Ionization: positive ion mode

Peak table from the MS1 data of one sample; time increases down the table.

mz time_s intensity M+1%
531.467 959 1.8e1 -
413.266 959 1.6e1 -
742.726 959 1.5e1 -
634.630 960 6.7e1 -
638.654 960 4.9e1 -
223.997 960 2.4e1 -
703.691 960 2.0e1 -
492.261 960 1.9e1 -
608.616 960 5.8e1 -
406.338 960 3.4e1 -
678.698 960 3.0e1 60
642.597 960 2.9e1 -
623.636 960 2.8e1 -
312.802 960 2.8e1 -
186.986 960 2.5e1 -
659.647 960 2.4e1 -
583.484 960 1.5e1 -
636.649 961 5.5e1 -
642.608 961 3.4e1 -
645.614 961 3.1e1 -
561.511 961 2.6e1 -
661.642 961 2.5e1 -
568.583 961 6.0e1 -
550.534 961 5.4e1 -
311.939 961 5.0e1 -
310.736 961 4.6e1 -
275.277 961 4.2e1 -
526.542 961 3.9e1 -
630.597 961 3.8e1 -
389.271 961 3.1e1 -
183.141 961 1.6e1 -
533.478 961 1.4e1 -
606.597 962 6.5e1 -
576.550 962 5.9e1 -
553.557 962 3.9e1 -
631.606 962 2.6e1 -
498.499 962 2.4e1 -
484.486 962 1.9e1 -
480.450 962 1.7e1 -
595.600 963 4.0e1 -
649.646 963 3.6e1 -
628.583 963 3.3e1 -
686.655 963 2.9e1 -
496.496 963 2.6e1 -
521.490 963 2.0e1 -
245.893 963 1.8e1 -
499.504 963 1.4e1 -
551.531 963 3.2e1 -
528.545 963 2.5e1 -
101.507 963 1.4e1 -
338.349 964 5.5e1 -
632.609 964 5.3e1 -
579.576 964 4.1e1 -
526.530 964 3.7e1 -
583.599 964 3.1e1 -
482.479 964 1.7e1 -
529.249 964 1.6e1 -
664.682 964 4.2e1 -
561.531 964 2.7e1 -
712.655 964 1.8e1 -
531.453 964 1.3e1 -
602.570 965 4.8e1 -
600.551 965 3.7e1 -
617.578 965 2.8e1 -
102.081 965 1.6e1 -
620.611 965 6.3e1 -
538.544 965 5.1e1 -
588.559 965 4.1e1 -
658.626 965 4.1e1 -
182.967 965 3.5e1 -
537.520 965 3.4e1 -
684.650 965 2.4e1 -
584.624 965 2.2e1 -
691.689 965 2.1e1 -
301.151 965 1.7e1 -
509.477 965 1.6e1 -
616.593 966 4.5e1 -
652.666 966 4.1e1 -
577.545 966 3.3e1 -
677.657 966 2.8e1 -
665.668 966 2.7e1 -
617.588 966 2.6e1 -
547.496 966 2.2e1 -
506.468 966 2.2e1 -
519.461 966 2.0e1 -
721.730 966 1.4e1 -
552.552 966 6.4e1 -
650.671 966 5.2e1 -
549.512 966 3.9e1 -
141.002 966 3.0e1 -
406.329 966 2.3e1 -
518.472 966 2.0e1 -
550.530 967 5.0e1 -
546.510 967 2.7e1 -
631.593 967 2.6e1 -
650.656 967 5.9e1 -
662.648 967 4.9e1 -
674.662 967 3.6e1 45
498.511 967 2.6e1 -
643.608 967 2.2e1 -
245.886 967 2.1e1 -
571.602 967 1.4e1 -
648.643 968 5.1e1 -
678.687 968 3.7e1 -
567.571 968 3.4e1 -
539.537 968 2.5e1 -
562.544 968 5.1e1 -
602.563 968 4.6e1 -
512.518 968 4.2e1 -
595.605 968 3.8e1 -
146.982 968 3.1e1 -
313.279 968 2.5e1 -
578.569 969 6.8e1 -
660.642 969 3.7e1 -
612.646 969 2.2e1 -
693.689 969 1.7e1 -
681.727 969 1.5e1 -
683.622 969 1.4e1 -
556.487 969 1.3e1 -
620.622 969 6.6e1 -
562.536 969 5.7e1 53
579.565 969 4.4e1 -
311.322 969 3.5e1 -
671.639 969 3.1e1 -
600.556 969 2.7e1 -
521.496 969 2.2e1 -
596.608 970 6.0e1 -
630.603 970 5.0e1 -
676.672 970 4.6e1 -
647.631 970 3.7e1 -
575.532 970 3.5e1 -
619.605 970 3.2e1 -
625.640 970 2.8e1 -
358.320 970 2.6e1 -
413.278 970 2.5e1 -
112.090 970 1.5e1 -
250.185 970 5.2e1 -
538.527 970 4.6e1 -
609.617 970 3.8e1 -
243.890 970 3.4e1 -
228.198 970 3.1e1 -
523.510 970 3.0e1 -
182.197 970 2.9e1 -
113.020 970 1.7e1 -
497.478 970 1.5e1 -
555.562 971 2.8e1 -
629.583 971 2.3e1 -
673.652 971 1.8e1 -
269.229 971 1.3e1 -
630.594 971 3.8e1 -
301.288 971 2.7e1 -
145.958 971 2.1e1 -
698.666 971 1.8e1 -
620.609 972 6.1e1 -
618.598 972 5.5e1 -
646.631 972 5.2e1 -
635.619 972 3.5e1 -
651.658 972 3.2e1 -
680.694 972 2.7e1 -
661.655 972 2.5e1 -
184.991 972 3.8e1 -
546.503 972 2.8e1 -
589.558 972 2.7e1 -
728.724 972 1.9e1 -
571.482 972 1.4e1 -
146.986 973 4.9e1 -
676.677 973 3.5e1 -
507.281 973 3.4e1 -
649.641 973 3.3e1 -
587.532 973 2.7e1 -
498.506 973 2.2e1 -
391.287 973 1.2e1 -
636.642 973 6.2e1 -
540.560 973 4.5e1 -
633.616 973 3.6e1 -
672.649 973 3.0e1 -
542.567 973 2.4e1 -
217.112 973 1.6e1 -
574.531 974 3.9e1 -
548.528 974 3.5e1 -
567.565 974 3.8e1 -
700.668 974 2.6e1 -
555.574 974 2.5e1 -
643.596 974 2.5e1 -
527.530 974 1.6e1 -
568.586 975 6.6e1 46
590.574 975 5.3e1 -
596.618 975 4.9e1 -
607.609 975 4.1e1 -
534.505 975 3.8e1 -
686.640 975 3.1e1 -
539.546 975 3.0e1 -
112.094 975 2.3e1 -
730.713 975 1.6e1 -
643.214 975 1.3e1 -
481.450 975 1.3e1 -
646.631 975 5.4e1 -
536.517 975 4.5e1 -
664.667 975 4.1e1 -
628.583 975 3.4e1 -
645.609 975 2.9e1 -
626.659 975 2.8e1 -
103.957 975 2.3e1 -
668.640 975 2.1e1 -
519.468 975 1.4e1 -
632.614 976 6.6e1 -
638.659 976 3.9e1 -
628.199 976 3.2e1 -
243.892 976 3.2e1 -
617.570 976 2.8e1 -
672.639 976 2.7e1 -
667.711 976 1.8e1 -
608.613 976 6.5e1 -
622.629 976 5.9e1 -
572.528 976 2.7e1 -
546.508 976 2.6e1 -
528.553 976 2.1e1 -
245.888 976 1.4e1 -
576.552 977 5.6e1 -
631.599 977 3.7e1 -
184.991 977 3.6e1 -
678.682 977 3.5e1 -
637.650 977 3.5e1 -
498.514 977 2.7e1 -
684.645 977 2.5e1 -
612.543 977 2.4e1 -
601.553 977 2.2e1 -
559.501 977 2.2e1 -
725.677 977 1.3e1 -
338.352 977 5.8e1 -
582.601 977 5.8e1 -
512.530 977 3.1e1 -
634.630 978 5.2e1 -
642.593 978 2.6e1 -
535.516 978 2.6e1 -
140.999 978 2.3e1 -
683.612 978 1.4e1 -
468.459 978 1.3e1 -
651.655 978 4.6e1 -
100.012 978 1.3e1 -
173.083 978 1.3e1 -
540.551 979 5.2e1 -
630.585 979 4.5e1 -
624.645 979 4.4e1 -
610.634 979 3.8e1 -
617.574 979 3.0e1 -
546.501 979 3.0e1 -
718.719 979 2.3e1 -
186.984 979 1.5e1 -
566.576 979 6.4e1 -
610.622 979 5.7e1 -
550.535 979 4.9e1 -
662.669 979 4.1e1 -
533.473 979 2.1e1 -
170.097 979 1.6e1 -
582.588 980 4.9e1 -
605.592 980 3.7e1 -
136.022 980 2.9e1 -
692.698 980 2.2e1 -
700.680 980 2.2e1 -
527.553 980 1.7e1 -
552.549 980 5.4e1 -
634.618 980 5.2e1 -
596.613 980 5.1e1 -
678.669 980 3.6e1 -
549.521 980 3.2e1 -
639.653 980 2.7e1 -
626.562 980 2.6e1 -
111.522 980 1.9e1 -
556.481 980 1.3e1 -
632.608 981 4.7e1 -
182.192 981 2.5e1 -
182.970 981 2.0e1 -
564.551 981 5.9e1 -
650.657 981 5.7e1 -
674.663 981 3.9e1 -
706.709 981 2.5e1 -
546.513 981 2.2e1 -
663.662 981 2.0e1 -
494.458 981 1.8e1 -
729.689 981 1.3e1 -
630.597 982 4.2e1 -
624.653 982 4.0e1 -
540.562 982 3.7e1 -
621.611 982 3.7e1 -
139.990 982 2.6e1 -
609.611 982 3.9e1 -
704.709 982 2.5e1 -
102.093 982 2.0e1 -
643.606 982 2.0e1 -
568.582 983 5.2e1 -
536.525 983 4.7e1 -
591.567 983 3.8e1 -
715.196 983 1.3e1 -
526.535 984 4.5e1 -
551.528 984 4.0e1 -
548.522 984 3.4e1 -
601.547 984 2.8e1 -
466.414 984 1.7e1 -
580.585 984 6.5e1 -
578.561 984 6.1e1 -
602.567 984 4.6e1 -
690.702 984 2.4e1 -
706.738 984 1.8e1 -
140.997 984 1.6e1 -
170.101 984 1.6e1 -
519.470 984 1.5e1 -
182.964 984 1.5e1 -
721.380 985 5.1e1 -
643.310 985 4.4e1 -
581.589 985 4.2e1 -
666.670 985 3.8e1 -
184.988 985 2.9e1 -
535.498 985 2.5e1 -
675.677 985 2.0e1 -
567.570 985 3.3e1 -
617.582 985 3.1e1 -
569.600 985 2.4e1 -
514.545 985 1.3e1 -
588.548 986 3.6e1 -
575.540 986 2.9e1 -
112.089 986 2.1e1 -
217.105 986 2.1e1 -
620.610 986 6.6e1 -
338.349 986 5.3e1 -
612.186 986 4.6e1 47
607.596 986 4.1e1 -
496.487 986 2.2e1 -
559.485 986 2.0e1 -
509.475 986 1.9e1 -
250.182 986 1.4e1 -
576.546 987 4.6e1 -
579.555 987 3.5e1 -
273.172 987 2.9e1 -
103.960 987 2.8e1 -
625.651 987 2.6e1 -
512.535 987 2.4e1 -
626.211 987 1.6e1 -
170.097 987 1.4e1 -
611.198 987 6.3e1 -
592.589 987 6.2e1 -
594.592 987 5.7e1 -
112.019 987 4.6e1 -
536.519 987 4.3e1 -
585.512 987 3.1e1 -
684.655 987 2.6e1 -
171.153 987 1.3e1 -
608.607 988 5.6e1 -
616.585 988 4.6e1 -
644.614 988 4.1e1 -
602.556 988 3.8e1 -
624.211 988 3.7e1 -
595.586 988 3.7e1 -
563.531 988 3.5e1 -
626.621 988 2.9e1 -
615.562 988 2.6e1 -
927.259 988 1.5e1 -
590.571 988 5.3e1 -
610.634 988 4.9e1 -
102.130 988 3.6e1 -
624.200 988 3.4e1 -
413.268 988 2.0e1 -
552.555 989 5.5e1 -
650.655 989 4.3e1 -
660.643 989 4.2e1 -
526.550 989 2.7e1 -
720.701 989 1.7e1 -
578.571 989 5.6e1 -
577.550 989 3.6e1 -
638.661 989 3.5e1 -
146.983 990 4.1e1 -
574.530 990 3.6e1 -
702.692 990 2.7e1 -
143.965 990 2.6e1 -
136.024 990 2.5e1 -
546.503 990 2.4e1 -
498.492 990 1.4e1 -
687.641 990 2.0e1 -
243.882 990 1.4e1 -
589.545 991 3.3e1 -
478.437 991 1.5e1 -
646.637 991 3.9e1 -
182.194 991 3.6e1 -
640.596 991 2.8e1 -
587.535 991 2.5e1 -
217.108 991 2.3e1 -
170.102 991 1.9e1 -
632.624 992 4.6e1 -
543.460 992 1.4e1 -
530.483 992 1.3e1 -
633.602 992 3.4e1 -
551.527 992 2.8e1 -
645.603 992 2.5e1 -
523.498 992 2.3e1 -
559.505 992 1.9e1 -
215.127 992 1.9e1 -
100.510 992 1.9e1 -
566.567 993 5.7e1 -
617.577 993 3.7e1 -
522.501 993 2.5e1 -
